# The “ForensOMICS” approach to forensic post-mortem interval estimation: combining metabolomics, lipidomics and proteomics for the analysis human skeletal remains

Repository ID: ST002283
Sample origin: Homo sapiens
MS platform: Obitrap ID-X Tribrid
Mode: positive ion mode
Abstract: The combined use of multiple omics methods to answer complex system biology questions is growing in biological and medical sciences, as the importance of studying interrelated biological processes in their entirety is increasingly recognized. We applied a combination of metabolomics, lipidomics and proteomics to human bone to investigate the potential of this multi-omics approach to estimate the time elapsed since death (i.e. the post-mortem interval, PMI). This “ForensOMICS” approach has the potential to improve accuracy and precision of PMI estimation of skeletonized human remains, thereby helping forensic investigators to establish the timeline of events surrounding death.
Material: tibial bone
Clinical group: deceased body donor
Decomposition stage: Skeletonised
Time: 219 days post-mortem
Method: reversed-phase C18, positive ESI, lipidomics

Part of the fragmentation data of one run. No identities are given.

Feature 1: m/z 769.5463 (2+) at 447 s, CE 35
strong (>30%): 133.086 173.459 177.112
medium (5-30%): 199.125 221.138 265.165 273.678 309.191 341.342 344.623 425.293 625.040 761.529 769.544 793.056 814.402 872.545 1092.677 1168.848 1234.298 1256.902 1257.895

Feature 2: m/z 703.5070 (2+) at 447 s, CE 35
strong (>30%): 563.502
medium (5-30%): 133.085 173.463
weak (<5%): 173.454 177.112 221.138

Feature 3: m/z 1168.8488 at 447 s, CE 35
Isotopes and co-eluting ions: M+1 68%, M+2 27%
strong (>30%): 133.086 180.972 189.037 252.224 316.095 380.062 380.687 523.880 548.193 599.337 639.695 1098.900 1148.402
medium (5-30%): 117.118

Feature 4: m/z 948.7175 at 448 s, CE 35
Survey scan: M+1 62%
strong (>30%): 133.086 177.112 201.147 210.800 739.575 932.692
medium (5-30%): 117.091

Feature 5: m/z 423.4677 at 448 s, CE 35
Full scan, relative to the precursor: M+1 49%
strong (>30%): 423.467
weak (<5%): 73.931 75.073 295.172 324.094 378.330

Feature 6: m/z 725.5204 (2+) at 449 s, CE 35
strong (>30%): 133.085 173.462 177.112
medium (5-30%): 131.070 199.125 221.138 251.664 309.190 341.341 353.216 385.368 441.267 717.005 717.510 725.519 916.568 960.590 993.757 1168.846 1212.873 1213.874 1257.898

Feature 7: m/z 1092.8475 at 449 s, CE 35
strong (>30%): 309.278
medium (5-30%): 143.815 233.059 315.135 445.124 454.045 456.984 533.478 541.973 1027.898 1092.849

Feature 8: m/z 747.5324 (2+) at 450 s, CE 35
strong (>30%): 133.085 173.458 184.073
medium (5-30%): 132.014 134.089 147.750 173.468 177.112 198.088 207.558 221.138 309.189 368.125 531.592 549.337 731.545 740.017 749.035 749.600 1137.716 1182.743
weak (<5%): 266.167

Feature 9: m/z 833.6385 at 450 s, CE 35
strong (>30%): 89.059 133.086 379.036 413.365 613.648 833.640
medium (5-30%): 89.902 99.122 127.110 144.839 146.855 204.848

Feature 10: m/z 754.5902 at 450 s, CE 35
strong (>30%): 89.059 133.085 204.905 265.324 463.285 678.291 695.518 754.588
medium (5-30%): 87.044 89.942 90.971 103.057 124.056 135.018

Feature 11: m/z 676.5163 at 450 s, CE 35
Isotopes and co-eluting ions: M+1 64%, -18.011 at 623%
strong (>30%): 136.061 676.514
weak (<5%): 89.059 282.279 658.556

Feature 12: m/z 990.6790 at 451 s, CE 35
strong (>30%): 106.851 110.119 117.019 119.005 129.140 144.964 252.315 298.920 301.715 418.188 494.558 641.305 961.613

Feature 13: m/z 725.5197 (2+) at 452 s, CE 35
strong (>30%): 133.086 173.463 177.112
medium (5-30%): 173.454 199.125 215.716 221.138 247.264 273.775 319.024 321.360 341.344 530.312 626.747 716.621 718.510 727.025 727.620 918.584 1006.637 1145.077 1405.180

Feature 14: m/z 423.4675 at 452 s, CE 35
strong (>30%): 423.467
weak (<5%): 89.059 191.141 195.122 378.330 383.040 387.979

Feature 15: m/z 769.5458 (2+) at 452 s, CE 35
strong (>30%): 133.085 173.460 177.112
medium (5-30%): 131.070 173.469 186.577 199.124 207.638 221.138 256.708 341.340 386.370 438.572 500.523 505.688 520.849 761.027 916.566 1092.674 1212.883 1213.882 1499.662

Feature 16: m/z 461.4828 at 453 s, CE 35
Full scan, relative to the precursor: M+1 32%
strong (>30%): 461.482
weak (<5%): 79.964 89.059 133.086 177.111 209.812 339.703

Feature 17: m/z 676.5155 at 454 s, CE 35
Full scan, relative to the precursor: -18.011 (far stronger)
strong (>30%): 136.061 676.513
weak (<5%): 89.059 112.963 150.077 238.813 308.099 345.189 384.059 620.593 660.740

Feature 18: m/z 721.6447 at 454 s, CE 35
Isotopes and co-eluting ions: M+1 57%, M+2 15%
strong (>30%): 721.650
medium (5-30%): 116.071 352.287 380.319
weak (<5%): 95.086 97.102 105.071 109.101 121.101 135.117 184.073 209.950 265.252 318.837 334.311 336.327 349.057 398.330 411.361 439.392 459.723 629.094

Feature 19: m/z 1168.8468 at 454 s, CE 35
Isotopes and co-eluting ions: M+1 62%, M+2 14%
strong (>30%): 124.030 133.085 136.867 144.874 177.112 200.769 304.223 322.098 533.375 678.393 711.927 774.169 1092.710

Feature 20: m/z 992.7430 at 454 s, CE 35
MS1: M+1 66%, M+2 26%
strong (>30%): 133.085 177.112 274.135 342.343 474.360 532.491 599.739 646.886 894.482 909.943
medium (5-30%): 118.058

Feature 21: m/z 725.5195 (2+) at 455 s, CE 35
strong (>30%): 173.459
medium (5-30%): 133.085 146.550 151.535 175.939 177.112 255.695 310.526 312.700 355.790 367.720 709.615 959.054 1063.112 1090.446 1261.938

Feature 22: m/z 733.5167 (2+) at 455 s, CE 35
strong (>30%): 133.085 147.359 173.459 177.112 268.263
medium (5-30%): 131.070 147.338 147.348 147.367 147.378 147.388 184.073 277.605 283.263 386.141 396.968 401.334 500.913 607.264 639.428 714.259 859.348

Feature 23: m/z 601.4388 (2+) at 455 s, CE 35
strong (>30%): 133.085 173.464
medium (5-30%): 113.988 119.366 161.117 167.646 173.455 177.112 205.838 240.787 241.944 244.881 245.602 283.412 332.660 465.225 542.840 1008.128 1085.497 1135.501

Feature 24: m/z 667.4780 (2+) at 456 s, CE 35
strong (>30%): 133.085 147.350 147.360 147.370 173.465 177.112 283.262 669.414 669.546
medium (5-30%): 133.749 142.767 147.340 147.380 150.371 174.227 203.940 214.239 229.888 481.641 717.524 921.223 1196.113

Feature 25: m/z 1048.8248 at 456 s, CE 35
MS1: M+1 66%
strong (>30%): 309.278
medium (5-30%): 1048.820
weak (<5%): 133.100 229.102 307.879 351.237 382.925 436.765 1021.852

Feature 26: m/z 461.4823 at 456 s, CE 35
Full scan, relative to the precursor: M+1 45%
strong (>30%): 461.483
weak (<5%): 71.085 89.059 124.080 133.086 324.960 413.686 457.081

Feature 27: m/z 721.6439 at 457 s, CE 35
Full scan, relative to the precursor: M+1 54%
strong (>30%): 116.071 380.317 381.321 382.323
medium (5-30%): 187.035 226.985 303.038 440.393 441.397 454.520 609.313 668.192

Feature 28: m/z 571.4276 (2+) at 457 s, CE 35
strong (>30%): 133.086 173.457 173.467 555.437 573.360
medium (5-30%): 134.089 137.132 165.091 177.112 177.164 178.115 221.138 227.836 321.407 371.228 372.232 437.778 443.753 554.540 671.004 743.887 963.564

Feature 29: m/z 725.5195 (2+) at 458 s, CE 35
strong (>30%): 133.086 173.460 177.112
medium (5-30%): 129.450 141.868 153.814 197.213 197.353 221.138 263.125 266.742 311.837 321.188 341.341 348.439 350.498 385.366 466.632 497.350 1074.454 1212.883 1380.927

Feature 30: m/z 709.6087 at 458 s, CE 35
strong (>30%): 115.087 496.273 664.462 709.614
medium (5-30%): 89.060 116.071 327.080 361.324 379.335 380.319 383.144 384.147 397.345 439.206 440.210 495.269 551.331 552.336 607.397 608.398
weak (<5%): 328.084 691.605

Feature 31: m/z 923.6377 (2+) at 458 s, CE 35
strong (>30%): 173.462 565.517
medium (5-30%): 149.185 151.391 241.906 249.482 263.343 280.026 528.011 560.743 890.744 967.779 1129.261 1318.319 1438.265

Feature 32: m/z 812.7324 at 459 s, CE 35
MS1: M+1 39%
strong (>30%): 282.278 672.664 702.674 720.685
medium (5-30%): 95.085 184.073 252.267 264.268 300.289 684.664
weak (<5%): 89.059 93.070 109.101 125.000 131.979 149.061 151.112 177.112 255.204 276.157 455.787 542.909

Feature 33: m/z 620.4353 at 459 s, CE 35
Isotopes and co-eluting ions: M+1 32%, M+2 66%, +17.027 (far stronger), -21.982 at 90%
strong (>30%): 89.059 620.440
medium (5-30%): 83.085 95.085 113.847 133.085 177.112 227.200 233.190 239.149 277.216 287.166 321.242 603.409

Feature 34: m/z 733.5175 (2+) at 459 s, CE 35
strong (>30%): 133.085 173.460 268.263 735.540
medium (5-30%): 134.089 165.091 177.112 178.115 184.073 185.990 205.844 221.138 313.309 353.218 387.441 549.336 565.516 579.525 724.974 735.022 738.563 1147.925

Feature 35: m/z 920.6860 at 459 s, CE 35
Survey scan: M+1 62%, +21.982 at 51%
strong (>30%): 104.049 106.125 117.091 119.151 125.892 133.086 171.004 218.943

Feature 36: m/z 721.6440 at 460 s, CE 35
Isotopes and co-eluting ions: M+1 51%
strong (>30%): 380.319 721.650
medium (5-30%): 116.071
weak (<5%): 83.086 95.086 97.102 121.101 135.117 184.074 265.254 334.312 336.328 380.290 439.393 580.533

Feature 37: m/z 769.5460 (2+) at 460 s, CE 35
strong (>30%): 133.085 173.463 177.112
medium (5-30%): 218.633 221.138 223.023 229.652 245.661 247.533 265.164 333.776 341.341 353.217 367.347 385.370 457.338 522.801 627.688 764.591 769.545 841.573 1169.837

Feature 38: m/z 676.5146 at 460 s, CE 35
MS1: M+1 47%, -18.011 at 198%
strong (>30%): 150.077 676.514

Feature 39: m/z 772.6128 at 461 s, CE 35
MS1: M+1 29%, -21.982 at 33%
strong (>30%): 184.073
medium (5-30%): 86.096 125.000
weak (<5%): 711.626

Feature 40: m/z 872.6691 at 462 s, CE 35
strong (>30%): 92.054 96.016 109.101 121.063 235.096 287.045 322.848 484.307 534.174 564.086 680.801 774.758

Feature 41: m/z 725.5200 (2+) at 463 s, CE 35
strong (>30%): 133.086 173.458 177.112
medium (5-30%): 221.138 229.652 243.150 265.164 273.677 309.191 341.341 353.217 385.368 717.006 725.517 767.467 811.488 872.536 916.569 960.589 1004.624 1048.651 1212.876

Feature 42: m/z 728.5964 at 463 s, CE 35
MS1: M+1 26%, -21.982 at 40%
strong (>30%): 264.270
medium (5-30%): 89.060 133.087 252.270 282.281 530.534 548.543 710.597 711.566 728.591
weak (<5%): 85.101 87.044 97.101 109.101 165.091 177.113 236.238 518.531

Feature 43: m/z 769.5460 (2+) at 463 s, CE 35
strong (>30%): 133.085 173.464 177.112 769.547
medium (5-30%): 131.070 173.454 199.124 221.138 243.151 265.164 297.315 341.341 385.368 552.555 761.534 960.592 1107.277 1124.816 1212.867 1213.872 1256.893 1388.979

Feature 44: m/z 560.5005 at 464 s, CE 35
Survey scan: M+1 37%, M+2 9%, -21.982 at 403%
strong (>30%): 560.500
weak (<5%): 173.463

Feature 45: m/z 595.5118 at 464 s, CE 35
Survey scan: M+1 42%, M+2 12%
strong (>30%): 89.059 595.517
medium (5-30%): 150.938 283.264 308.149 534.620

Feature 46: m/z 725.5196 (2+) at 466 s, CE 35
strong (>30%): 133.085 173.463 177.112
medium (5-30%): 131.070 173.454 199.125 221.138 265.164 283.175 341.342 342.345 385.367 387.911 397.242 717.507 828.511 856.518 1037.768 1049.645 1124.797 1169.838 1257.907

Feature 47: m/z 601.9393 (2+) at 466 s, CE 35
strong (>30%): 133.085 173.457 177.112
medium (5-30%): 117.091 131.070 134.089 147.348 147.357 147.368 147.378 173.466 207.639 221.138 221.640 283.174 313.309 416.255 417.258 584.551 593.430 593.929 741.465

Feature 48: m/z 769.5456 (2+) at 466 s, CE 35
strong (>30%): 133.085 173.457 173.467 177.112 769.545
medium (5-30%): 131.070 221.138 283.174 303.168 341.341 353.218 363.396 385.368 427.478 457.423 636.469 761.536 909.192 916.562 964.598 1212.870 1257.912

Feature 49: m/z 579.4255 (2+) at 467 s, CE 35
strong (>30%): 133.086 173.459 177.112
medium (5-30%): 117.091 134.089 188.418 221.138 221.639 301.491 309.191 358.573 380.566 450.776 562.517 585.466 593.046 657.174 794.725 819.967 921.680 929.357 965.718

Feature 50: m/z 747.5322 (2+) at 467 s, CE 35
strong (>30%): 133.086 173.455 173.465 184.073
medium (5-30%): 177.112 177.613 185.077 187.298 221.138 236.001 267.536 363.162 466.851 678.701 731.549 749.035 749.653 906.952 1144.990 1219.481 1239.928 1251.319

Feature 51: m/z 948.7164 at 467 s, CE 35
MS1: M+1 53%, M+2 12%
strong (>30%): 133.085 273.012 552.445 642.886 699.696 902.490 932.695
medium (5-30%): 97.996 102.029 117.017 177.112 221.911

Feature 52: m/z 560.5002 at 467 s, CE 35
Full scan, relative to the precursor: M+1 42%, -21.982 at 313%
strong (>30%): 560.500
weak (<5%): 560.399 560.582 560.599

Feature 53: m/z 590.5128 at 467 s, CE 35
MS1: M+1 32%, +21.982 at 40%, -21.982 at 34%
strong (>30%): 590.508
medium (5-30%): 89.059 103.039 116.866 133.085 177.111 202.038 223.020 307.233 309.792 527.442 586.924

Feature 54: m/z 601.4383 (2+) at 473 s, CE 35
strong (>30%): 133.086 173.456 173.465
medium (5-30%): 117.091 132.755 134.034 134.089 147.227 151.040 158.208 177.112 209.960 221.138 225.369 246.315 355.866 367.166 395.589 417.259 474.868 603.411 1141.480

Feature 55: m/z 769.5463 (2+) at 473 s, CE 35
strong (>30%): 133.086 173.458 177.112 221.138 685.434
medium (5-30%): 131.070 161.117 161.193 209.953 212.336 229.383 243.152 341.340 385.368 489.235 692.890 761.531 769.546 916.565 1005.618 1256.905

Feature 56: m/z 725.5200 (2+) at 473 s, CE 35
strong (>30%): 685.434
medium (5-30%): 133.085 173.457 173.467 177.112 221.138
weak (<5%): 342.346 591.363 717.508 1009.508

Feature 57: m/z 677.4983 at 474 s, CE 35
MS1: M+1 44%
strong (>30%): 151.061
weak (<5%): 110.035 383.332

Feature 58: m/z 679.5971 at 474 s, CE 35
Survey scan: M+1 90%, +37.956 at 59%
strong (>30%): 383.142 439.203 495.266 551.329 607.390 663.453
medium (5-30%): 222.786 327.078 417.874 583.056 603.971

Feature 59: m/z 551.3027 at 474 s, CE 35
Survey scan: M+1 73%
strong (>30%): 89.059 133.086 327.077 423.322 439.203 495.266
medium (5-30%): 82.099 162.833 261.028 445.836

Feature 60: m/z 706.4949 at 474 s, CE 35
strong (>30%): 383.144 439.206 495.270 551.332 607.395 663.458
medium (5-30%): 327.080 565.523
weak (<5%): 115.087 495.205

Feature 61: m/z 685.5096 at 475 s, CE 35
strong (>30%): 670.411

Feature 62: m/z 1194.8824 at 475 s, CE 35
strong (>30%): 427.492 495.265 532.469 535.062 551.326 577.357 663.451 685.439 747.806 873.487 1034.707
medium (5-30%): 177.037 291.117 383.140

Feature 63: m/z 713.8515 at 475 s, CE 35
strong (>30%): 96.115 98.919 121.884 159.965 201.239 230.112 347.869 355.072 668.476 693.721
